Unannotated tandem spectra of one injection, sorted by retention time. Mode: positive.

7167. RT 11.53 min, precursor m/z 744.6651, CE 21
88.927 (58)
102.128 (100)
125.860 (63)
205.175 (50)
266.972 (61)
453.714 (75)
457.688 (63)

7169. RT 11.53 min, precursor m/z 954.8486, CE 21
102.128 (100)
143.820 (8)
167.911 (8)
184.073 (52)
314.351 (8)
384.410 (7)
493.251 (9)
839.186 (8)
954.844 (37)

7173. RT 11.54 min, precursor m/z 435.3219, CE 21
66.028 (29)
67.086 (24)
227.133 (26)
435.324 (100)

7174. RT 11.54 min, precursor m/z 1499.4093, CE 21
221.085 (100)
222.085 (23)
223.081 (17)
225.043 (41)
226.042 (23)
239.095 (52)
241.091 (18)
281.050 (58)
282.051 (21)
299.062 (74)
300.062 (27)
301.059 (19)
355.071 (82)
356.071 (51)
357.068 (53)
358.067 (24)
359.027 (16)
361.025 (34)
416.039 (16)
429.085 (19)
430.089 (21)
431.086 (28)

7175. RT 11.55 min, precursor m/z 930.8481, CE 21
99.036 (4)
102.128 (100)
134.115 (4)
148.181 (4)
184.073 (7)
219.018 (4)
310.067 (4)
415.227 (5)
426.792 (4)
441.959 (4)
496.504 (5)
522.263 (4)
850.564 (5)
930.857 (54)

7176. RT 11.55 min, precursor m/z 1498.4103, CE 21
167.055 (2)
207.033 (2)
221.084 (24)
225.043 (14)
239.095 (11)
281.051 (14)
285.010 (5)
295.103 (6)
299.062 (20)
341.018 (9)
344.975 (1)
355.070 (30)
359.028 (11)
369.121 (2)
415.036 (10)
418.992 (1)
429.089 (12)
475.005 (1)
503.106 (3)
1481.368 (2)
1487.074 (1)
1498.410 (100)

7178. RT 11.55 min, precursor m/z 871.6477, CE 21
133.102 (14)
209.201 (100)
288.790 (15)
311.257 (14)
378.803 (15)
470.848 (17)
523.792 (15)
549.487 (68)
550.491 (78)
571.469 (15)
572.476 (19)
598.490 (31)
599.505 (17)
600.507 (23)
624.919 (15)
842.867 (15)
854.737 (17)
871.660 (23)

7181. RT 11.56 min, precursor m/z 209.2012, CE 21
149.023 (4)
209.201 (100)

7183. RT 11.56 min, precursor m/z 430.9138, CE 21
60.081 (10)
64.977 (9)
128.975 (3)
158.964 (100)
202.066 (5)
301.205 (3)
321.811 (3)
356.059 (3)
430.914 (16)

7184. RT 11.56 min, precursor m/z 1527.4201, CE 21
250.822 (51)
302.442 (52)
810.177 (100)
890.080 (68)
1235.691 (51)

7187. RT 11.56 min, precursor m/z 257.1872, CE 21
107.000 (1)
147.890 (1)
169.788 (1)
195.012 (3)
196.005 (2)
257.187 (100)

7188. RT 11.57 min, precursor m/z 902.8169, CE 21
99.947 (9)
153.186 (10)
184.073 (30)
319.788 (10)
338.149 (9)
359.414 (8)
422.837 (9)
474.679 (10)
497.651 (9)
499.972 (9)
549.918 (9)
562.038 (9)
624.907 (10)
717.675 (13)
817.498 (10)
902.829 (100)

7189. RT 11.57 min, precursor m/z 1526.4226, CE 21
196.829 (7)
202.065 (10)
260.235 (7)
372.456 (7)
416.145 (7)
483.261 (6)
584.758 (7)
955.412 (7)
1526.418 (100)

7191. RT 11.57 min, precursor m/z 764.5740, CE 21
102.128 (100)
764.574 (37)

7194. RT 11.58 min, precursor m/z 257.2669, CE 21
50.023 (1)
52.906 (1)
112.076 (1)
134.075 (1)
194.010 (1)
195.013 (3)
196.005 (1)
242.034 (1)
257.267 (100)

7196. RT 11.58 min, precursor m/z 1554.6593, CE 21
199.692 (78)
379.393 (91)
469.025 (100)
479.969 (80)
630.893 (86)
707.697 (92)
848.903 (89)
1117.959 (92)
1399.122 (79)
1503.819 (92)

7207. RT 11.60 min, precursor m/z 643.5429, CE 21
115.002 (1)
123.948 (1)
275.198 (14)
385.354 (1)
544.180 (1)
643.542 (100)

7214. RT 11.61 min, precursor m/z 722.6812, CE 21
102.128 (65)
103.852 (6)
194.073 (6)
342.136 (6)
387.830 (6)
397.185 (6)
495.266 (22)
528.945 (6)
551.328 (62)
552.335 (9)
607.391 (100)
608.394 (14)
663.452 (92)
664.458 (18)
676.356 (7)

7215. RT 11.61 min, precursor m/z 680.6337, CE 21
88.112 (65)
158.964 (25)
176.998 (19)
197.089 (21)
203.085 (100)
364.361 (20)
405.856 (21)
442.354 (20)
506.760 (19)
510.149 (27)
650.999 (20)
663.453 (30)

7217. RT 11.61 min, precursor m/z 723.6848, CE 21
102.128 (57)
115.903 (15)
158.203 (17)
194.129 (13)
223.262 (15)
495.082 (13)
495.265 (16)
496.268 (14)
551.322 (16)
552.331 (61)
603.361 (14)
607.390 (14)
608.396 (58)
609.399 (16)
624.917 (15)
664.458 (100)

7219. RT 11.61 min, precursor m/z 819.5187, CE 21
117.923 (76)
118.892 (82)
156.138 (100)
156.175 (91)
201.067 (77)
207.060 (85)
227.032 (90)
247.133 (86)
291.867 (92)
614.106 (78)

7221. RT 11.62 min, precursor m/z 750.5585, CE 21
88.112 (100)
750.558 (53)

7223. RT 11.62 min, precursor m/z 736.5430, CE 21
87.921 (3)
196.998 (2)
227.861 (3)
323.719 (3)
361.308 (3)
495.271 (3)
551.327 (9)
581.126 (3)
607.389 (13)
663.454 (11)
736.542 (100)

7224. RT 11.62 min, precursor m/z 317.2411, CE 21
60.935 (9)
102.128 (100)
120.924 (11)
173.909 (9)
212.801 (9)
303.807 (9)

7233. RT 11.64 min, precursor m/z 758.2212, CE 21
84.934 (3)
85.007 (2)
149.045 (5)
184.073 (12)
221.085 (6)
225.043 (6)
239.095 (8)
281.051 (14)
299.062 (26)
300.881 (3)
341.017 (9)
355.070 (11)
359.029 (10)
415.036 (17)
429.088 (12)
463.034 (3)
503.107 (11)
758.221 (100)

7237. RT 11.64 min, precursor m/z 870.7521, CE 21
146.971 (11)
177.906 (9)
184.073 (20)
187.206 (11)
209.201 (30)
267.084 (11)
440.069 (10)
523.475 (15)
549.489 (16)
597.488 (19)
870.760 (100)

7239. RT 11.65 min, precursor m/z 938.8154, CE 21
269.971 (9)
333.934 (11)
375.041 (9)
383.154 (10)
466.074 (10)
544.735 (11)
822.223 (11)
890.202 (12)
938.814 (100)

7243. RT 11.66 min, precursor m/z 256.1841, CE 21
88.076 (1)
125.107 (1)
194.009 (5)
256.184 (100)

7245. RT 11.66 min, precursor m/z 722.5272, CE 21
102.942 (2)
255.857 (2)
401.168 (2)
462.827 (2)
495.268 (11)
551.327 (21)
556.218 (3)
562.559 (2)
607.390 (34)
663.453 (28)
664.462 (3)
722.527 (100)

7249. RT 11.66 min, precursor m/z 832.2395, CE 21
145.999 (5)
158.964 (8)
160.987 (5)
170.190 (11)
202.089 (8)
221.084 (12)
228.041 (6)
239.094 (7)
281.050 (7)
299.062 (14)
355.071 (56)
429.091 (8)
503.107 (6)
832.241 (100)

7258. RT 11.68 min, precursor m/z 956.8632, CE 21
102.128 (100)
184.073 (37)
193.048 (6)
204.021 (6)
294.964 (6)
315.898 (5)
599.326 (7)
643.253 (6)
818.898 (7)
854.415 (6)
859.367 (6)

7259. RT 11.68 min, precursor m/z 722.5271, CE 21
551.331 (24)
552.333 (83)
608.392 (95)
661.311 (18)
664.457 (100)
692.874 (18)

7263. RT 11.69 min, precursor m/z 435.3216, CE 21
115.919 (26)
132.055 (27)
211.790 (27)
255.711 (31)
299.163 (26)
396.436 (27)
435.325 (100)

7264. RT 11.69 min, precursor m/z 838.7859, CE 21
158.964 (7)
172.805 (3)
207.999 (3)
384.463 (3)
430.913 (6)
715.191 (3)
838.785 (100)

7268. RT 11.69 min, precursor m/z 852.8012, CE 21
90.005 (5)
337.794 (5)
852.802 (100)

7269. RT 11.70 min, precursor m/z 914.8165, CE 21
103.969 (7)
107.028 (8)
206.790 (6)
268.299 (7)
305.080 (6)
383.282 (6)
914.821 (100)

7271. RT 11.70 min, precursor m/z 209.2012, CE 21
149.023 (4)
209.201 (100)

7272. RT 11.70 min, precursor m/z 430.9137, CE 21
60.081 (9)
64.977 (12)
82.946 (3)
98.984 (3)
158.964 (100)
208.929 (3)
266.267 (3)
303.748 (3)
385.992 (3)
430.916 (14)

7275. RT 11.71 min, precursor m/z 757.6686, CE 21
90.060 (9)
92.977 (7)
149.045 (20)
184.074 (14)
221.085 (18)
225.043 (12)
281.052 (36)
299.062 (61)
341.019 (22)
355.070 (30)
359.029 (31)
415.037 (31)
429.089 (38)
503.107 (21)
540.715 (9)
757.670 (100)

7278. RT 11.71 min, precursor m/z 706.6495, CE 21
80.948 (16)
184.073 (39)
203.085 (100)
228.247 (15)
255.923 (18)
276.256 (18)

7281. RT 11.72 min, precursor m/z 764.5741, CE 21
102.128 (100)
764.574 (37)

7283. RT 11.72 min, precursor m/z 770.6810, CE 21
180.961 (10)
249.012 (8)
407.096 (10)
415.812 (8)
456.686 (8)
515.604 (9)
582.785 (8)
633.903 (8)
634.759 (10)
770.680 (100)

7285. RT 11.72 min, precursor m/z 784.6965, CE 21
88.112 (100)
184.074 (4)
784.695 (18)

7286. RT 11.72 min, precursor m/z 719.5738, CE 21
351.229 (15)
719.573 (100)

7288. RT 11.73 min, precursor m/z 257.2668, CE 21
68.072 (1)
126.111 (1)
164.082 (1)
165.923 (1)
194.010 (1)
194.061 (1)
195.013 (3)
196.005 (2)
201.112 (1)
257.267 (100)

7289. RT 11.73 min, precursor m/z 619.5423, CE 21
67.014 (1)
67.899 (2)
91.042 (2)
97.916 (1)
157.813 (2)
251.198 (8)
259.777 (2)
284.705 (1)
385.714 (2)
433.488 (2)
619.542 (100)

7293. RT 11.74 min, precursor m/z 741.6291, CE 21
99.116 (58)
101.093 (71)
119.142 (70)
232.130 (66)
366.856 (81)
467.968 (83)
741.633 (100)

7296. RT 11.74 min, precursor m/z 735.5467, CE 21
88.112 (3)
130.831 (2)
134.866 (1)
184.073 (2)
210.980 (2)
394.848 (2)
411.203 (2)
411.239 (2)
510.879 (2)
545.593 (2)
735.547 (100)

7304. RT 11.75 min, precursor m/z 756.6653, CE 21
102.128 (10)
149.045 (27)
184.073 (41)
202.013 (8)
207.034 (8)
221.085 (20)
223.063 (12)
225.043 (13)
239.095 (12)
281.051 (51)
282.052 (9)
299.062 (100)
300.063 (10)
341.018 (20)
355.069 (44)
359.029 (35)
378.248 (8)
415.036 (36)
429.088 (43)
430.088 (15)
503.107 (21)
504.106 (11)

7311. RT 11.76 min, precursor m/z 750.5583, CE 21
88.112 (100)
750.558 (57)

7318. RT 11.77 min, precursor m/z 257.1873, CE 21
50.925 (1)
172.219 (1)
185.864 (1)
195.012 (2)
257.187 (100)

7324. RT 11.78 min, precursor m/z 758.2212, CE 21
140.025 (3)
149.045 (9)
177.112 (3)
183.779 (3)
184.073 (12)
202.087 (3)
221.084 (8)
225.043 (5)
239.095 (8)
281.051 (11)
299.062 (27)
335.119 (3)
341.017 (10)
351.425 (3)
355.069 (11)
359.029 (14)
415.037 (13)
429.089 (14)
503.106 (14)
758.221 (100)

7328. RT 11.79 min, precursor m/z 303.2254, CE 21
74.060 (9)
80.035 (8)
88.112 (15)
102.128 (100)

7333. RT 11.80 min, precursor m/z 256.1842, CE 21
125.107 (1)
194.009 (5)
256.184 (100)

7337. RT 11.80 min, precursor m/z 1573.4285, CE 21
167.056 (2)
221.084 (24)
222.084 (3)
225.043 (12)
239.095 (8)
281.051 (10)
285.010 (2)
295.103 (4)
299.062 (17)
300.062 (2)
341.017 (6)
355.070 (23)
356.071 (5)
359.028 (9)
360.029 (3)
415.037 (5)
416.037 (2)
429.089 (10)
430.090 (3)
503.107 (2)
1556.412 (3)
1573.428 (100)

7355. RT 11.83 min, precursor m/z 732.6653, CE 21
81.000 (13)
184.073 (100)
195.892 (10)
336.217 (11)
402.154 (11)
512.098 (10)
732.664 (100)

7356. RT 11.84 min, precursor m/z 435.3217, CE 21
127.825 (27)
184.782 (23)
202.066 (42)
252.202 (23)
353.974 (25)
435.325 (100)

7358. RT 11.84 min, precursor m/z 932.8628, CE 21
102.128 (100)
932.864 (44)

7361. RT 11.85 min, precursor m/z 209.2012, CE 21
149.023 (4)
167.034 (1)
209.201 (100)

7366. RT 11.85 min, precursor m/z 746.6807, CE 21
105.886 (22)
132.861 (22)
184.074 (100)
208.975 (18)
347.951 (21)
351.660 (20)
414.273 (21)
684.357 (21)
746.679 (47)

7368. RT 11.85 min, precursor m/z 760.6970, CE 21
88.112 (100)
149.045 (6)
158.964 (8)
184.073 (100)
202.066 (6)
281.051 (6)
283.048 (5)
299.062 (16)
301.059 (10)
345.344 (5)
357.068 (8)
360.028 (4)
415.038 (4)
416.038 (7)
417.035 (6)
429.086 (7)
431.086 (6)
500.470 (4)
505.107 (5)
612.951 (4)
683.210 (4)
760.694 (10)

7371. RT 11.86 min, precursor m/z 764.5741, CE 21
102.128 (100)
764.574 (37)

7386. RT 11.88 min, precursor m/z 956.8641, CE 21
102.128 (100)
133.876 (4)
153.955 (5)
178.101 (4)
184.073 (11)
236.152 (4)
413.263 (5)
956.871 (54)

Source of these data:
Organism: Homo sapiens; human cytomegalovirus
Acquired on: Thermo Orbitrap Exploris 240
Preparation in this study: Cells scraped in cold 50% methanol, two chloroform extractions, dried under nitrogen, resuspended in chloroform:methanol:isopropanol 1:1:1. Reversed-phase Kinetex C18 LC, Orbitrap Exploris 240, positive mode.
Strain: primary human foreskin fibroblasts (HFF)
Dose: 100 ug/mL
Time: 72 hours post infection
Material: cultured primary fibroblast cells
Method: positive mode, reversed phase C18
Treatment: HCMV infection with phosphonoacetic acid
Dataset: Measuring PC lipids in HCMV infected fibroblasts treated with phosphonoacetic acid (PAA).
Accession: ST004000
